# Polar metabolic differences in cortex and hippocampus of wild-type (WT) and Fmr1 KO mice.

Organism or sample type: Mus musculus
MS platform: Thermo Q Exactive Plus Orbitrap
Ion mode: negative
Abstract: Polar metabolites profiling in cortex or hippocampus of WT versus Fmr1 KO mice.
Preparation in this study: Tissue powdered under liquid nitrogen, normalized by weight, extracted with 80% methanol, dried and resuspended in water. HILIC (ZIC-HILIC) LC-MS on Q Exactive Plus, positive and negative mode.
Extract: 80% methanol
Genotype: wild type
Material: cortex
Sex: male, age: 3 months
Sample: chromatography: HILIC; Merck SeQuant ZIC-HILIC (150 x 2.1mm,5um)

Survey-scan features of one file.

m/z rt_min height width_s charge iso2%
114.935 1.93 3.0e4 7 - -
141.091 1.95 7.5e4 17 - -
227.129 1.95 7.4e4 16 - -
201.113 1.95 5.7e4 17 - -
110.999 1.95 4.8e4 14 - -
123.901 1.95 3.1e4 9 - -
128.034 1.98 1.5e5 72 - -
303.138 1.98 8.0e4 7 1 -
333.008 1.98 5.7e4 9 - -
513.156 1.98 4.5e4 16 2 -
167.057 1.98 3.3e4 9 - -
298.670 1.98 3.2e4 12 - -
111.044 1.98 3.2e4 6 - -
340.626 1.98 6.2e4 10 - -
514.674 1.98 3.4e4 9 2 -
225.007 1.98 3.0e4 7 - -
514.285 2.00 2.4e5 9 1 -
254.698 2.00 1.2e5 7 3 -
369.229 2.00 8.2e4 15 - -
277.156 2.00 4.8e4 7 - -
125.096 2.00 4.7e4 12 - -
99.019 2.00 3.3e4 7 - -
385.246 2.00 3.3e4 9 - -
243.124 2.00 3.0e4 19 - -
635.291 2.00 1.5e5 6 2 -
682.260 2.00 1.1e5 12 1 -
642.551 2.00 5.3e4 7 2 -
642.299 2.00 5.0e4 6 2 -
554.263 2.00 4.4e4 7 - -
708.954 2.02 2.7e5 6 - -
713.022 2.02 2.5e5 6 3 -
708.634 2.02 2.2e5 7 3 -
709.070 2.02 1.8e5 6 - -
635.542 2.02 1.7e5 6 2 -
378.242 2.02 1.7e5 10 1 -
842.732 2.02 1.6e5 6 3 -
703.678 2.02 1.5e5 4 - -
159.084 2.02 1.4e5 10 - -
177.089 2.02 1.4e5 6 - -
736.715 2.02 1.1e5 6 - -
134.046 2.02 9.0e4 49 - -
185.117 2.02 7.1e4 26 - -
344.035 2.02 6.2e4 7 - -
243.171 2.02 4.6e4 9 - -
314.209 2.02 4.1e4 7 - -
221.118 2.02 3.4e4 16 - -
624.536 2.03 1.7e5 4 - -
624.285 2.03 1.4e5 4 - -
639.056 2.03 4.5e4 5 - -
321.095 2.03 3.9e4 6 - -
618.283 2.03 3.6e4 6 - -
407.280 2.03 3.2e4 7 - -
79.819 2.05 2.9e5 6 - -
805.045 2.05 2.4e5 4 - -
572.219 2.05 2.2e5 7 1 -
724.026 2.05 1.7e5 7 - -
177.055 2.05 1.5e5 7 - -
819.048 2.05 1.5e5 4 - -
618.534 2.05 1.3e5 3 - -
620.790 2.05 1.2e5 3 - -
607.783 2.05 1.2e5 4 2 -
541.245 2.05 1.2e5 4 - -
736.043 2.05 1.2e5 6 - -
79.781 2.05 1.1e5 6 - -
541.647 2.05 1.1e5 3 - -
610.539 2.05 1.1e5 4 - -
531.010 2.05 1.1e5 6 2 -
79.744 2.05 1.0e5 6 - -
531.260 2.05 9.3e4 4 2 -
390.171 2.05 9.3e4 6 1 -
380.257 2.05 8.9e4 8 1 -
145.086 2.05 8.1e4 9 - -
127.075 2.05 7.0e4 28 - -
621.041 2.05 6.7e4 4 - -
159.102 2.05 6.5e4 16 - -
301.121 2.05 6.0e4 7 - -
228.160 2.05 5.7e4 6 - -
315.145 2.05 4.5e4 7 - -
549.044 2.05 3.9e4 3 - -
245.139 2.05 3.6e4 7 - -
530.280 2.05 3.0e4 4 - -
549.447 2.05 2.9e5 4 1 -
687.311 2.05 2.3e5 4 - -
558.049 2.05 1.7e5 4 - -
557.849 2.05 1.6e5 4 1 -
687.060 2.05 1.5e5 4 2 -
623.194 2.05 1.4e5 5 1 -
558.250 2.05 1.4e5 4 - -
628.552 2.05 1.1e5 6 - -
597.027 2.05 1.1e5 4 2 -
541.045 2.05 1.1e5 4 - -
555.254 2.05 9.6e4 4 - -
697.563 2.05 9.2e4 5 2 -
695.317 2.05 8.5e4 4 2 -
687.814 2.05 8.4e4 4 - -
550.250 2.05 8.2e4 4 1 -
618.049 2.05 7.8e4 4 - -
628.301 2.05 7.4e4 4 2 -
558.451 2.05 7.2e4 4 - -
596.777 2.05 7.2e4 6 2 -
541.446 2.05 7.0e4 4 - -
617.800 2.05 7.0e4 4 2 -
694.319 2.05 6.9e4 4 - -
676.809 2.05 6.9e4 4 - -
637.971 2.05 6.7e4 6 3 -
358.198 2.05 5.7e4 6 - -
607.531 2.05 5.3e4 4 - -
352.134 2.05 4.8e4 7 - -
563.455 2.05 4.6e4 4 - -
607.280 2.05 4.3e4 4 - -
261.128 2.05 4.2e4 6 - -
610.288 2.05 4.0e4 4 - -
558.651 2.05 3.4e4 3 - -
257.176 2.05 3.3e4 35 - -
330.149 2.05 3.2e4 4 - -
381.124 2.07 2.1e5 6 1 -
236.093 2.07 2.0e5 6 1 -
206.082 2.07 1.9e5 6 - -
815.729 2.07 1.7e5 6 - -
202.108 2.07 1.5e5 4 - -
697.814 2.07 1.4e5 4 2 -
550.049 2.07 1.3e5 4 - -
232.065 2.07 1.2e5 6 - -
229.155 2.07 1.1e5 6 - -
608.033 2.07 7.6e4 4 2 -
563.857 2.07 6.6e4 4 - -
695.067 2.07 6.5e4 4 2 -
479.302 2.07 6.5e4 6 - -
564.058 2.07 6.2e4 4 - -
916.419 2.07 5.7e4 4 - -
342.167 2.07 5.2e4 3 - -
316.167 2.07 5.2e4 6 - -
618.787 2.07 5.2e4 4 - -
555.053 2.07 5.0e4 6 - -
391.199 2.07 5.0e4 7 - -
199.097 2.07 4.7e4 7 - -
188.038 2.07 4.7e4 9 - -
133.065 2.07 4.6e4 25 - -
273.092 2.07 4.6e4 31 - -
566.653 2.07 4.3e4 4 - -
694.068 2.07 4.2e4 4 2 -
332.099 2.07 4.0e4 5 - -
555.855 2.07 3.9e4 4 - -
223.108 2.07 3.8e4 3 - -
551.219 2.07 3.7e4 4 - -
261.134 2.07 3.2e4 6 - -
330.204 2.07 3.2e4 6 - -
243.135 2.07 3.1e4 4 - -
527.284 2.08 2.6e5 7 1 -
555.454 2.08 8.2e4 6 - -
677.059 2.08 5.5e4 4 - -
432.181 2.08 3.6e4 4 - -
277.123 2.08 3.6e4 16 - -
456.181 2.10 4.4e4 4 - -
409.155 2.10 4.9e4 16 1 -
172.097 2.12 5.3e4 31 - -
728.154 2.12 4.6e4 7 - -
120.900 2.14 1.3e5 22 - -
229.029 2.19 7.0e4 19 - -
822.585 2.19 4.3e4 25 - -
94.992 2.19 3.4e4 19 - -
929.474 2.19 3.1e4 20 - -
121.028 2.22 2.3e5 9 - -
220.065 2.22 7.9e4 23 - -
848.604 2.22 3.7e4 19 - -
140.071 2.22 3.4e4 13 - -
123.901 2.24 5.0e4 41 - -
213.963 2.26 1.6e5 17 - -
255.228 2.26 3.2e4 6 - -
110.035 2.29 6.7e4 17 - -
138.066 2.29 3.9e4 17 - -
146.035 2.29 3.0e4 7 - -
132.056 2.31 2.9e5 25 - -
131.070 2.31 8.5e4 15 - -
99.019 2.31 3.3e4 7 - -
938.486 2.31 3.2e4 7 2 -
196.010 2.36 5.5e4 20 - -
790.541 2.36 3.7e4 25 - -
126.030 2.36 3.2e4 10 - -
180.033 2.39 3.5e4 28 - -
134.006 2.41 1.1e5 26 - -
151.039 2.41 3.4e4 55 - -
121.028 2.43 2.5e5 16 - -
172.991 2.43 5.1e4 15 - -
904.468 2.43 3.7e4 39 - -
105.045 2.46 1.2e5 26 - -
198.078 2.46 8.3e4 10 - -
89.013 2.46 3.3e4 7 - -
145.051 2.48 2.9e5 12 - -
90.008 2.48 2.5e5 45 - -
131.035 2.48 1.9e5 7 - -
171.067 2.48 1.7e5 9 - -
148.051 2.48 1.6e5 15 - -
130.040 2.48 1.5e5 19 - -
120.056 2.48 1.5e5 25 - -
157.051 2.48 1.5e5 15 - -
92.024 2.48 1.4e5 15 - -
121.051 2.48 1.4e5 12 - -
147.067 2.48 1.2e5 15 - -
136.051 2.48 1.1e5 15 - -
186.078 2.48 1.1e5 13 - -
162.066 2.48 8.1e4 15 - -
175.062 2.48 8.0e4 9 - -
144.056 2.48 7.4e4 12 - -
146.071 2.48 7.2e4 16 - -
213.089 2.48 6.2e4 10 - -
172.062 2.48 5.7e4 17 - -
187.062 2.48 5.2e4 9 - -
149.046 2.48 5.1e4 6 - -
202.073 2.48 4.5e4 7 - -
96.055 2.48 4.4e4 9 - -
191.057 2.48 4.3e4 19 - -
108.055 2.48 4.2e4 15 - -
156.056 2.48 3.9e4 10 - -
119.024 2.48 3.8e4 9 - -
160.051 2.48 3.7e4 17 - -
116.024 2.48 3.7e4 7 - -
210.078 2.48 3.6e4 10 - -
200.094 2.48 3.6e4 7 - -
152.046 2.48 3.6e4 6 - -
183.067 2.48 3.5e4 16 - -
133.059 2.48 3.5e4 13 - -
119.060 2.48 3.5e4 9 - -
184.062 2.48 3.3e4 9 - -
164.046 2.48 3.1e4 10 - -
91.029 2.51 1.9e5 7 - -
118.040 2.51 1.5e5 15 - -
82.028 2.51 1.4e5 29 - -
134.035 2.51 1.4e5 15 - -
150.066 2.51 1.1e5 17 - -
133.051 2.51 1.1e5 16 - -
131.070 2.51 1.0e5 25 - -
124.050 2.51 9.3e4 15 - -
122.035 2.51 8.9e4 16 - -
107.024 2.51 8.5e4 13 - -
110.035 2.51 7.4e4 7 - -
189.077 2.51 6.7e4 15 - -
95.024 2.51 6.3e4 7 - -
177.077 2.51 5.2e4 7 - -
138.019 2.51 4.8e4 33 - -
146.035 2.51 4.7e4 15 - -
99.019 2.51 4.6e4 15 - -
97.039 2.51 4.3e4 6 - -
201.077 2.51 3.5e4 25 - -
190.073 2.51 3.4e4 7 - -
212.094 2.51 3.3e4 15 - -
113.034 2.51 3.0e4 16 - -
114.018 2.53 5.6e4 17 - -
928.973 2.53 5.2e4 58 - -
173.046 2.53 5.2e4 16 - -
86.023 2.53 5.1e4 12 - -
133.040 2.53 4.6e4 19 - -
100.039 2.53 4.2e4 23 - -
103.058 2.53 3.5e4 29 - -
203.093 2.53 3.3e4 20 - -
162.957 2.53 3.0e4 38 - -
77.968 2.56 3.0e4 52 - -
928.471 2.58 5.1e4 48 - -
135.944 2.58 4.5e4 96 - -
78.744 2.58 3.9e4 4 - -
723.357 2.58 3.8e4 16 - -
819.719 2.58 3.3e4 6 - -
91.029 2.60 2.1e5 6 - -
149.046 2.60 4.8e4 17 - -
216.089 2.60 3.7e4 4 - -
184.062 2.60 3.5e4 4 - -
161.082 2.60 3.5e4 6 - -
116.024 2.60 3.4e4 6 - -
88.039 2.65 1.9e5 103 - -
78.744 2.65 4.6e4 6 - -
78.707 2.65 4.2e4 7 - -
125.034 2.68 1.4e5 10 - -
101.060 2.68 1.4e5 33 - -
189.131 2.68 4.0e4 116 - -
91.029 2.73 9.7e4 6 - -
614.287 2.75 1.6e5 16 2 -
625.041 2.75 6.0e4 3 - -
820.054 2.75 5.0e4 14 - -
78.744 2.75 4.2e4 7 - -
621.796 2.75 3.8e4 19 2 -
134.046 2.77 8.9e4 36 - -
819.386 2.77 4.9e4 14 - -
188.986 2.82 2.2e5 13 - -
621.545 2.82 7.3e4 10 - -
819.720 2.82 6.1e4 12 - -
621.294 2.82 4.9e4 16 - -
614.538 2.85 1.6e5 16 2 -
91.029 2.85 1.5e5 12 - -
622.047 2.87 3.4e4 15 - -
123.019 2.87 3.1e4 23 - -
107.036 2.89 1.3e5 6 - -
206.046 2.92 3.3e4 40 - -
88.039 2.94 1.8e5 19 - -
241.083 2.94 1.4e5 21 - -
116.927 2.94 8.9e4 58 - -
188.092 2.94 3.6e4 52 - -
611.043 2.97 7.6e4 8 2 -
611.294 2.97 6.1e4 7 - -
158.081 2.97 3.3e4 55 - -
772.434 2.97 3.2e4 13 - -
604.286 2.97 2.0e5 9 1 -
117.055 2.99 1.7e5 16 - -
805.382 2.99 8.3e4 10 3 -
136.996 2.99 3.7e4 168 - -
277.060 2.99 3.5e4 19 - -
603.784 3.01 2.4e5 10 1 -
190.054 3.01 2.3e5 49 - -
133.086 3.01 7.5e4 20 - -
610.792 3.01 5.8e4 9 - -
132.056 3.04 2.7e5 6 - -
527.284 3.04 6.1e4 26 - -
203.049 3.04 3.1e4 30 - -
117.054 3.11 2.3e5 7 1 -
218.049 3.13 9.3e4 33 - -
232.119 3.13 5.1e4 49 1 -
258.921 3.16 4.8e4 52 - -
91.029 3.18 1.7e5 17 - -
202.073 3.18 4.1e4 12 - -
108.055 3.18 3.8e4 25 - -
135.055 3.18 3.7e4 23 - -
134.071 3.18 3.5e4 13 - -
216.089 3.18 3.3e4 23 - -
165.077 3.18 3.0e4 30 - -
198.078 3.21 6.4e4 45 - -
99.007 3.21 5.9e4 39 - -
177.077 3.21 5.4e4 27 - -
95.024 3.21 4.8e4 9 - -
160.051 3.21 4.2e4 12 - -
138.066 3.21 4.0e4 20 - -
190.073 3.21 3.3e4 25 - -
121.028 3.23 2.8e5 26 - -
90.008 3.23 2.3e5 35 - -
117.054 3.23 2.0e5 6 - -
88.039 3.23 1.8e5 10 - -
131.035 3.23 1.5e5 25 - -
157.051 3.23 1.4e5 30 - -
134.035 3.23 1.3e5 22 - -
133.051 3.23 1.1e5 23 - -
144.056 3.23 7.7e4 33 - -
146.071 3.23 7.7e4 32 - -
172.062 3.23 5.2e4 25 - -
119.024 3.23 4.3e4 22 - -
212.094 3.23 3.9e4 22 - -
210.078 3.23 3.3e4 25 - -
161.082 3.23 3.2e4 17 - -
116.024 3.23 3.2e4 10 - -
174.022 3.23 3.1e4 30 - -
176.038 3.25 1.8e5 40 1 -
194.905 3.25 9.5e4 104 - -
101.944 3.25 4.8e4 7 - -
133.040 3.25 4.3e4 30 - -
183.067 3.25 4.1e4 25 - -
156.056 3.25 3.3e4 16 - -
111.019 3.28 1.4e5 7 - -
151.050 3.28 4.9e4 30 - -
723.022 3.30 3.0e4 13 - -
188.002 3.33 4.9e4 16 - -
188.939 3.33 4.0e4 48 - -
722.354 3.33 3.7e4 6 - -
903.966 3.33 3.0e4 23 - -
115.075 3.35 2.1e5 16 - -
128.034 3.35 1.4e5 10 - -
154.946 3.35 5.8e4 52 - -
143.107 3.37 2.4e5 7 - -
134.046 3.37 1.5e5 12 - -
113.034 3.37 6.2e4 30 - -
204.913 3.37 4.3e4 59 - -
122.966 3.37 3.5e4 43 - -
88.039 3.40 2.1e5 30 - -
149.046 3.40 4.3e4 32 - -
158.046 3.40 3.4e4 23 - -
210.007 3.42 1.1e5 32 - -
722.688 3.45 4.4e4 33 - -
87.044 3.50 1.4e5 30 - -
198.954 3.50 5.6e4 80 - -
134.071 3.52 4.5e4 15 - -
200.094 3.52 3.9e4 9 - -
202.073 3.52 3.9e4 17 - -
123.019 3.52 3.1e4 17 - -
101.944 3.54 4.3e4 7 - -
203.093 3.54 3.2e4 7 - -
91.029 3.57 1.8e5 10 - -
131.035 3.57 1.5e5 10 - -
150.066 3.57 1.2e5 41 - -
133.051 3.57 1.2e5 10 - -
180.033 3.57 3.8e4 26 - -
201.077 3.57 3.6e4 20 - -
161.082 3.57 3.6e4 14 - -
707.677 3.57 3.5e4 16 3 -
190.073 3.57 3.4e4 9 - -
84.008 3.57 3.4e4 36 - -
165.077 3.57 3.4e4 9 - -
119.060 3.57 3.4e4 10 - -
152.046 3.57 3.3e4 9 - -
116.024 3.57 3.3e4 9 - -
216.089 3.57 3.1e4 9 - -
133.059 3.57 3.0e4 9 - -
138.030 3.57 3.0e4 7 - -
90.008 3.59 2.4e5 28 - -
189.077 3.59 6.0e4 32 - -
